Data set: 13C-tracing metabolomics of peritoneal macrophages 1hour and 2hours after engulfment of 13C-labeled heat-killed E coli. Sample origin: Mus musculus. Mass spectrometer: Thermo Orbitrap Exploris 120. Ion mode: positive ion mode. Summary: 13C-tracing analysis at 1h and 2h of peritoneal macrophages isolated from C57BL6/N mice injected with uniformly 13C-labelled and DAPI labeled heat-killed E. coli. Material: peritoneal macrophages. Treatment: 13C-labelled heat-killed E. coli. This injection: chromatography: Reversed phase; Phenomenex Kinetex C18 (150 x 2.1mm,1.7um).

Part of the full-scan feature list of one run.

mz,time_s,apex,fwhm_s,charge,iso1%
433.178,136,8.7e4,1,-,-
450.204,136,7.9e4,2,-,-
316.186,136,7.3e4,2,-,-
183.988,136,7.2e4,4,-,-
682.562,136,6.8e4,5,-,-
477.301,136,6.7e4,2,-,-
423.157,136,5.7e4,2,-,-
381.330,136,2.3e5,47,-,-
372.347,136,2.2e5,3,1,24
593.442,136,2.0e5,4,2,66
501.792,136,1.3e5,2,-,-
197.154,136,1.2e5,2,-,-
626.339,136,6.6e4,6,-,-
81.595,136,5.6e4,2,-,-
455.160,136,4.7e4,1,-,-
281.295,136,1.9e5,6,1,21
620.380,136,1.7e5,6,-,-
209.154,136,1.5e5,2,-,-
813.621,136,1.3e5,55,-,-
479.779,136,6.2e4,2,-,-
936.568,136,5.5e4,1,-,-
395.363,136,4.7e4,1,-,-
700.573,137,9.4e5,5,1,42
414.228,137,2.9e5,2,1,25
771.610,137,1.5e5,28,-,-
419.183,137,1.2e5,2,-,-
397.201,137,9.3e4,2,-,-
892.544,137,6.2e4,1,-,-
442.259,137,4.7e4,2,-,-
722.555,137,8.8e5,5,1,43
625.335,137,1.7e5,5,-,-
338.290,137,1.6e5,2,-,-
440.410,137,9.6e4,2,1,35
321.264,137,9.6e4,2,-,-
386.161,137,9.6e4,1,-,-
848.517,137,9.1e4,1,-,-
343.245,137,8.9e4,2,-,-
623.319,137,6.6e4,5,-,-
382.316,137,6.2e4,2,-,-
372.882,137,5.2e4,18,-,-
243.136,137,2.7e5,2,-,-
299.219,137,1.3e5,1,-,-
277.237,137,1.2e5,2,-,-
294.264,137,9.0e4,1,-,-
804.490,137,7.1e4,2,1,72
809.652,137,5.2e4,12,-,-
200.201,137,5.1e4,4,-,-
267.172,137,5.1e5,2,1,13
571.429,137,2.0e5,4,2,72
577.335,137,8.6e4,2,-,-
289.154,137,8.2e4,2,-,-
760.464,137,6.7e4,2,-,-
416.373,138,2.5e5,4,1,25
296.258,138,1.2e5,4,-,-
219.196,138,1.1e5,2,-,-
540.426,138,9.4e4,2,-,-
621.383,138,7.4e4,6,-,-
321.240,138,6.6e4,11,-,-
572.380,138,6.5e4,2,-,-
834.655,138,6.5e4,25,-,-
369.225,138,4.9e4,12,-,-
570.356,138,4.9e4,3,-,-
235.169,138,2.3e5,2,-,-
318.240,138,1.3e5,4,1,19
520.340,138,8.6e4,4,-,-
783.069,138,8.5e4,18,-,-
573.907,138,5.8e4,3,2,61
86.080,138,5.6e4,3,-,-
716.437,138,5.1e4,2,-,-
530.324,138,9.8e4,3,1,37
204.138,138,9.1e4,1,-,-
447.356,138,1.3e5,3,1,27
99.014,138,8.7e4,5,-,-
249.185,138,6.9e4,2,-,-
425.374,139,1.9e5,3,1,24
330.264,139,5.4e4,4,-,-
335.219,139,1.4e5,3,-,-
365.136,139,3.1e5,2,1,24
163.075,139,8.2e4,2,-,-
551.894,139,6.3e4,2,2,71
343.154,139,5.8e4,2,-,-
162.104,140,1.2e5,1,-,-
209.154,140,8.3e4,2,-,-
119.082,140,5.4e4,6,-,-
137.082,140,4.6e4,3,-,-
126.103,140,5.6e5,1,-,-
99.056,140,3.7e5,1,-,-
609.340,140,6.1e4,1,-,-
604.385,140,6.1e4,2,1,47
99.014,140,6.0e4,2,-,-
421.233,140,8.2e5,2,1,19
549.416,140,1.9e5,4,2,71
289.237,140,1.4e5,2,-,-
454.293,140,1.3e5,3,-,-
311.219,140,8.6e4,2,-,-
145.122,140,8.4e4,2,-,-
270.316,140,4.9e4,9,-,-
368.425,140,9.4e4,3,1,27
384.329,140,8.6e4,56,-,-
660.490,140,8.2e4,2,-,-
